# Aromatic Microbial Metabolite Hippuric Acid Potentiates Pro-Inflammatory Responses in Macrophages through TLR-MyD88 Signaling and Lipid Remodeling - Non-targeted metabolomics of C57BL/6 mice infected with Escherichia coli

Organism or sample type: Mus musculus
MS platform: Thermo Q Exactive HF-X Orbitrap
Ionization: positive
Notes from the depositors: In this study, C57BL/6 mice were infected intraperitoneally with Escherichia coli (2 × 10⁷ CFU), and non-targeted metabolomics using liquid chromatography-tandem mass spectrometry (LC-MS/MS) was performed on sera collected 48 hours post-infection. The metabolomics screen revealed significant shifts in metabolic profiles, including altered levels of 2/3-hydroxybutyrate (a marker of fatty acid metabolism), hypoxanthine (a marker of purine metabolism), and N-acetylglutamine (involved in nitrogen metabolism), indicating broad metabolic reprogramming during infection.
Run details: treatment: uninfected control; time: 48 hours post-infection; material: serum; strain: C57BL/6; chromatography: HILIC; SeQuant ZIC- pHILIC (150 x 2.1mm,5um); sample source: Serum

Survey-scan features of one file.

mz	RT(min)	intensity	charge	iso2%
278.160	1.78	7.9e5	-	-
130.838	1.78	7.7e5	-	-
63.260	1.78	7.3e5	-	-
136.588	1.78	6.3e5	-	-
480.279	1.78	6.2e5	-	-
462.269	1.78	6.1e5	-	-
127.030	1.78	5.5e5	-	-
142.334	1.78	5.2e5	-	-
522.259	1.78	5.1e5	-	-
216.124	1.78	4.1e5	-	-
520.318	1.80	4.8e6	-	-
60.482	1.80	4.3e6	-	-
130.589	1.80	2.2e6	-	-
60.706	1.80	1.1e6	-	-
520.244	1.80	1.0e6	-	-
507.364	1.80	8.3e5	-	-
496.295	1.80	8.2e5	-	-
520.301	1.80	8.2e5	-	-
86.096	1.80	7.6e5	-	-
283.176	1.80	6.7e5	-	-
127.032	1.80	6.4e5	-	-
60.258	1.80	5.2e5	-	-
136.083	1.82	1.7e6	-	-
220.110	1.82	1.1e6	-	-
448.343	1.82	9.0e5	-	-
425.346	1.82	7.5e5	-	-
136.334	1.82	6.4e5	-	-
60.257	1.82	5.8e5	-	-
478.321	1.82	5.5e5	-	-
496.358	1.84	5.1e6	-	-
60.481	1.84	4.9e6	-	-
57.927	1.84	4.4e6	-	-
104.107	1.84	4.0e6	-	-
400.343	1.84	3.9e6	1	-
130.587	1.84	2.9e6	-	-
478.330	1.84	2.2e6	-	-
524.395	1.84	2.0e6	-	-
136.085	1.84	1.6e6	-	-
130.336	1.84	1.6e6	-	-
496.375	1.84	1.5e6	-	-
98.984	1.84	1.4e6	-	-
544.365	1.84	1.3e6	-	-
496.248	1.84	1.3e6	-	-
60.593	1.84	1.2e6	-	-
499.572	1.84	9.9e5	-	-
493.141	1.84	8.7e5	-	-
344.229	1.84	8.0e5	-	-
523.810	1.84	7.6e5	-	-
496.277	1.84	6.8e5	-	-
399.331	1.84	6.8e5	-	-
71.072	1.84	5.8e5	-	-
407.280	1.84	5.7e5	-	-
243.102	1.84	5.2e5	-	-
516.907	1.84	5.2e5	-	-
55.259	1.86	6.9e6	-	-
130.084	1.86	6.6e6	-	-
192.160	1.86	5.8e6	-	-
130.085	1.86	5.8e6	-	-
57.926	1.86	5.4e6	-	-
523.351	1.86	3.8e6	-	-
508.377	1.86	2.9e6	1	-
124.334	1.86	2.4e6	-	-
130.334	1.86	1.8e6	-	-
424.307	1.86	1.4e6	-	-
496.381	1.86	1.1e6	-	-
503.333	1.86	6.5e5	-	-
130.840	1.86	6.3e5	-	-
136.336	1.86	5.9e5	-	-
508.341	1.88	4.6e6	-	-
480.346	1.88	1.7e6	-	-
256.131	1.88	1.2e6	-	-
125.000	1.88	1.2e6	-	-
122.097	1.88	8.4e5	-	-
520.433	1.88	8.3e5	-	-
181.086	1.88	8.1e5	-	-
184.070	1.88	6.9e5	-	-
55.260	1.90	5.5e6	-	-
520.323	1.90	4.0e6	-	-
398.327	1.90	2.7e6	-	-
124.336	1.90	2.3e6	-	-
222.059	1.90	2.0e6	-	-
208.097	1.90	1.8e6	-	-
504.345	1.90	1.1e6	-	-
353.248	1.90	9.9e5	-	-
86.097	1.90	7.6e5	-	-
520.413	1.90	5.8e5	-	-
492.310	1.90	4.7e5	-	-
174.113	1.91	1.7e6	-	-
502.330	1.91	1.5e6	-	-
206.176	1.91	1.1e6	-	-
199.108	1.91	9.5e5	-	-
120.081	1.91	7.5e5	-	-
389.269	1.91	6.9e5	-	-
197.118	1.91	5.7e5	-	-
128.107	1.91	5.2e5	-	-
125.096	1.91	4.5e5	-	-
370.296	1.93	6.2e6	1	-
239.149	1.93	3.1e6	1	-
256.176	1.93	1.9e6	-	-
509.345	1.93	1.3e6	-	-
584.336	1.93	1.2e6	-	-
57.815	1.93	1.1e6	-	-
396.312	1.93	1.1e6	-	-
206.082	1.93	8.6e5	-	-
54.924	1.93	7.1e5	-	-
502.318	1.93	7.0e5	-	-
54.924	1.93	6.7e5	-	-
193.123	1.93	5.9e5	-	-
55.371	1.93	5.3e5	-	-
394.296	1.93	5.1e5	-	-
184.061	1.93	4.7e5	-	-
392.281	1.93	4.0e5	-	-
482.362	1.95	5.0e6	1	-
519.329	1.95	2.6e6	-	-
540.367	1.95	2.1e6	1	-
368.280	1.95	1.7e6	-	-
560.336	1.95	1.6e6	-	-
156.139	1.95	1.1e6	-	-
131.050	1.95	1.0e6	-	-
125.000	1.95	8.5e5	-	-
479.334	1.95	8.3e5	-	-
454.330	1.95	6.7e5	-	-
137.097	1.95	6.5e5	-	-
419.776	1.95	5.8e5	-	-
290.160	1.95	3.6e5	-	-
212.150	1.97	3.7e6	-	-
344.280	1.97	3.7e6	-	-
342.265	1.97	3.2e6	-	-
200.146	1.97	1.8e6	-	-
160.097	1.97	1.7e6	-	-
184.170	1.97	1.7e6	-	-
196.127	1.97	1.3e6	-	-
356.280	1.97	1.0e6	-	-
227.128	1.97	8.8e5	-	-
536.336	1.97	8.1e5	-	-
139.076	1.97	6.9e5	-	-
414.322	1.97	6.4e5	-	-
506.358	1.97	5.9e5	-	-
552.403	1.97	5.7e5	-	-
116.107	1.97	5.6e5	-	-
496.408	1.97	5.3e5	-	-
218.139	1.97	4.6e5	-	-
135.081	1.97	4.2e5	-	-
180.066	1.99	7.0e6	-	-
192.069	1.99	4.0e6	-	-
105.034	1.99	4.0e6	-	-
158.082	1.99	3.8e6	-	-
266.152	1.99	3.4e6	-	-
316.249	1.99	3.2e6	-	-
124.086	1.99	2.4e6	-	-
314.233	1.99	2.3e6	-	-
211.108	1.99	1.9e6	-	-
130.087	1.99	1.7e6	-	-
386.291	1.99	1.7e6	-	-
172.097	1.99	1.6e6	-	-
89.060	1.99	1.6e6	-	-
144.066	1.99	1.3e6	-	-
76.040	1.99	1.2e6	-	-
143.082	1.99	1.1e6	-	-
138.092	1.99	1.1e6	-	-
251.103	1.99	1.0e6	-	-
357.215	1.99	9.6e5	-	-
216.124	1.99	9.3e5	-	-
124.043	1.99	8.2e5	-	-
133.086	1.99	8.1e5	-	-
156.102	1.99	6.6e5	-	-
81.070	1.99	6.0e5	-	-
127.076	1.99	4.8e5	-	-
171.102	1.99	4.4e5	-	-
237.186	1.99	4.3e5	-	-
79.384	1.99	3.6e5	-	-
387.181	1.99	3.5e5	-	-
246.134	1.99	3.5e5	-	-
269.175	1.99	3.3e5	-	-
211.097	1.99	3.2e5	-	-
88.076	2.03	3.1e6	-	-
59.061	2.03	1.9e6	-	-
239.107	2.03	4.2e5	-	-
161.097	2.03	3.6e5	-	-
147.081	2.03	3.5e5	-	-
224.129	2.04	2.8e6	1	-
53.023	2.04	1.1e6	-	-
90.092	2.04	5.5e5	-	-
74.097	2.04	4.5e5	-	-
332.872	2.04	4.4e5	-	-
115.095	2.04	4.1e5	-	-
574.318	2.04	3.9e5	-	-
430.245	2.04	3.8e5	-	-
234.078	2.06	1.4e6	-	-
53.024	2.06	9.1e5	-	-
213.095	2.06	8.6e5	-	-
212.091	2.06	7.6e5	-	-
315.159	2.06	4.1e5	-	-
355.285	2.06	4.0e5	-	-
146.981	2.06	3.8e5	-	-
119.090	2.06	3.6e5	-	-
85.076	2.06	3.5e5	-	-
225.149	2.06	3.3e5	-	-
122.082	2.08	1.2e6	-	-
112.087	2.08	6.7e5	-	-
222.113	2.08	4.2e5	-	-
590.323	2.08	4.1e5	-	-
139.112	2.08	3.9e5	-	-
95.061	2.08	3.7e5	-	-
75.056	2.08	3.4e5	-	-
212.104	2.08	3.3e5	-	-
212.070	2.08	3.1e5	-	-
135.102	2.10	5.2e6	-	-
61.040	2.10	1.1e6	-	-
105.074	2.10	9.8e5	-	-
338.342	2.10	4.7e5	-	-
212.102	2.12	8.8e5	-	-
326.379	2.12	7.3e5	-	-
136.022	2.12	6.6e5	-	-
417.337	2.12	4.2e5	-	-
242.176	2.12	3.6e5	-	-
85.065	2.12	3.2e5	-	-
256.851	2.14	5.9e5	-	-
284.295	2.14	4.7e5	-	-
703.576	2.14	4.4e5	-	-
244.155	2.14	3.8e5	-	-
229.144	2.14	3.7e5	-	-
225.113	2.14	3.3e5	-	-
102.128	2.18	3.4e5	-	-
199.108	2.18	3.2e5	-	-
322.213	2.18	3.2e5	-	-
185.129	2.19	7.6e5	-	-
285.222	2.19	3.9e5	-	-
212.091	2.21	4.3e5	-	-
174.149	2.23	5.5e6	-	-
253.155	2.23	7.0e5	-	-
123.056	2.25	4.9e6	-	-
279.233	2.27	6.7e5	-	-
496.368	2.27	5.6e5	-	-
327.009	2.27	4.8e5	-	-
522.379	2.29	4.6e5	-	-
57.815	2.31	2.8e6	-	-
301.217	2.31	9.0e5	-	-
163.076	2.31	5.1e5	-	-
111.044	2.31	4.0e5	-	-
202.144	2.31	3.1e5	-	-
174.149	2.32	5.5e6	-	-
253.144	2.32	5.0e5	-	-
496.307	2.32	3.6e5	-	-
135.102	2.34	5.5e6	-	-
654.333	2.36	3.2e5	-	-
104.107	2.38	3.3e6	-	-
373.315	2.38	3.4e5	-	-
520.364	2.40	1.3e6	-	-
520.371	2.40	4.7e5	-	-
330.171	2.40	4.0e5	-	-
332.186	2.40	3.8e5	-	-
114.092	2.42	4.4e6	-	-
544.365	2.42	3.3e5	-	-
198.053	2.47	4.2e6	-	-
221.672	2.47	8.9e5	-	-
131.050	2.47	4.9e5	-	-
399.252	2.49	4.8e5	-	-
104.107	2.53	4.5e6	-	-
91.055	2.53	2.9e6	-	-
496.382	2.53	3.8e5	-	-
384.773	2.55	6.7e5	-	-
267.173	2.55	3.5e5	-	-
135.102	2.57	6.0e6	-	-
196.127	2.57	7.1e5	-	-
442.290	2.57	7.1e5	-	-
149.060	2.57	6.1e5	-	-
199.170	2.57	4.8e5	-	-
228.196	2.57	3.9e5	-	-
239.128	2.57	3.7e5	-	-
305.248	2.57	3.2e5	-	-
272.186	2.59	2.1e6	-	-
55.149	2.59	4.9e5	-	-
313.176	2.59	4.5e5	-	-
419.776	2.59	4.1e5	-	-
156.112	2.59	3.9e5	-	-
555.366	2.59	3.7e5	-	-
441.333	2.59	3.4e5	-	-
213.113	2.59	3.2e5	-	-
526.294	2.60	3.5e6	1	-
221.170	2.60	3.1e6	-	-
152.100	2.60	8.0e5	-	-
248.223	2.60	7.7e5	-	-
506.361	2.60	5.1e5	-	-
256.166	2.60	4.5e5	-	-
496.293	2.60	3.8e5	-	-
268.155	2.60	3.6e5	-	-
504.310	2.60	3.2e5	-	-
211.108	2.62	5.6e5	-	-
529.256	2.62	4.6e5	-	-
104.107	2.64	5.8e6	-	-
91.055	2.64	3.7e6	-	-
496.324	2.64	1.6e6	-	-
370.296	2.64	1.5e6	1	-
303.200	2.64	5.2e5	-	-
344.229	2.64	4.6e5	-	-
521.321	2.64	4.0e5	-	-
76.040	2.64	3.4e5	-	-
469.313	2.66	8.8e5	-	-
86.097	2.66	7.6e5	-	-
496.430	2.66	4.6e5	-	-
401.347	2.66	4.4e5	-	-
520.437	2.66	3.5e5	-	-
520.379	2.66	3.2e5	-	-
218.111	2.66	3.2e5	-	-
502.294	2.68	3.1e6	1	-
175.087	2.68	1.6e6	-	-
480.310	2.68	1.3e6	-	-
202.173	2.68	1.2e6	-	-
256.176	2.68	1.1e6	-	-
166.144	2.68	8.2e5	-	-
202.108	2.68	7.1e5	-	-
183.113	2.68	5.9e5	-	-
520.371	2.68	5.4e5	-	-
55.148	2.70	6.8e6	-	-
50.544	2.70	2.9e6	-	-
212.150	2.70	2.5e6	-	-
496.361	2.70	2.2e6	-	-
520.364	2.70	1.9e6	-	-
546.347	2.70	1.9e6	-	-
58.039	2.70	1.7e6	-	-
496.313	2.70	1.1e6	-	-
342.265	2.70	9.5e5	-	-
540.367	2.70	7.7e5	-	-
524.395	2.70	6.6e5	-	-
122.097	2.70	6.5e5	-	-
498.805	2.70	5.1e5	-	-
496.250	2.70	4.7e5	-	-
356.280	2.70	4.7e5	-	-
496.276	2.70	4.5e5	-	-
125.000	2.70	4.0e5	-	-
143.107	2.70	3.7e5	-	-
414.322	2.70	3.5e5	-	-
468.310	2.72	3.2e6	-	-
478.294	2.72	2.9e6	1	-
239.149	2.72	1.9e6	-	-
482.362	2.72	1.7e6	-	-
83.061	2.72	1.6e6	-	-
310.178	2.72	1.5e6	-	-
181.061	2.72	1.1e6	-	-
344.280	2.72	1.1e6	-	-
485.360	2.72	6.5e5	-	-
368.280	2.72	5.6e5	-	-
496.375	2.72	5.3e5	-	-
353.248	2.72	4.8e5	-	-
389.270	2.72	4.7e5	-	-
75.332	2.72	4.2e5	-	-
504.345	2.72	3.8e5	-	-
346.223	2.72	3.2e5	-	-
251.103	2.73	6.1e6	-	-
150.059	2.73	5.8e6	-	-
302.215	2.73	4.7e6	-	-
154.050	2.73	3.1e6	-	-
124.086	2.73	3.1e6	-	-
316.249	2.73	2.5e6	-	-
512.336	2.73	2.2e6	1	-
118.065	2.73	2.2e6	-	-
251.049	2.73	1.9e6	-	-
314.233	2.73	1.9e6	-	-
386.291	2.73	1.6e6	-	-
391.285	2.73	1.6e6	-	-
402.213	2.73	1.5e6	-	-
167.107	2.73	1.5e6	-	-
50.795	2.73	1.2e6	-	-
148.043	2.73	1.1e6	-	-
185.083	2.73	1.0e6	-	-
50.796	2.73	1.0e6	-	-
424.307	2.73	8.2e5	-	-
124.053	2.73	8.1e5	-	-
161.093	2.73	7.9e5	-	-
128.107	2.73	7.6e5	-	-
203.128	2.73	7.3e5	-	-
229.155	2.73	7.2e5	-	-
221.154	2.73	7.2e5	-	-
203.019	2.73	6.2e5	-	-
149.097	2.73	6.2e5	-	-
371.259	2.73	6.1e5	-	-
185.118	2.73	6.0e5	-	-
500.278	2.73	5.7e5	-	-
599.392	2.73	5.7e5	-	-
525.364	2.73	5.5e5	-	-
201.347	2.73	5.2e5	-	-
407.280	2.73	5.0e5	-	-
228.124	2.73	4.4e5	-	-
584.336	2.73	4.4e5	-	-
211.097	2.73	4.3e5	-	-
184.071	2.73	4.1e5	-	-
107.071	2.73	3.9e5	-	-
95.049	2.73	3.7e5	-	-
171.150	2.73	3.3e5	-	-
253.180	2.73	3.2e5	-	-
169.123	2.73	3.2e5	-	-
300.199	2.75	5.4e6	-	-
288.217	2.75	4.7e6	-	-
190.050	2.75	4.3e6	-	-
146.082	2.75	3.4e6	-	-
203.178	2.75	3.3e6	-	-
84.081	2.75	2.6e6	-	-
177.066	2.75	2.6e6	-	-
86.060	2.75	2.5e6	-	-
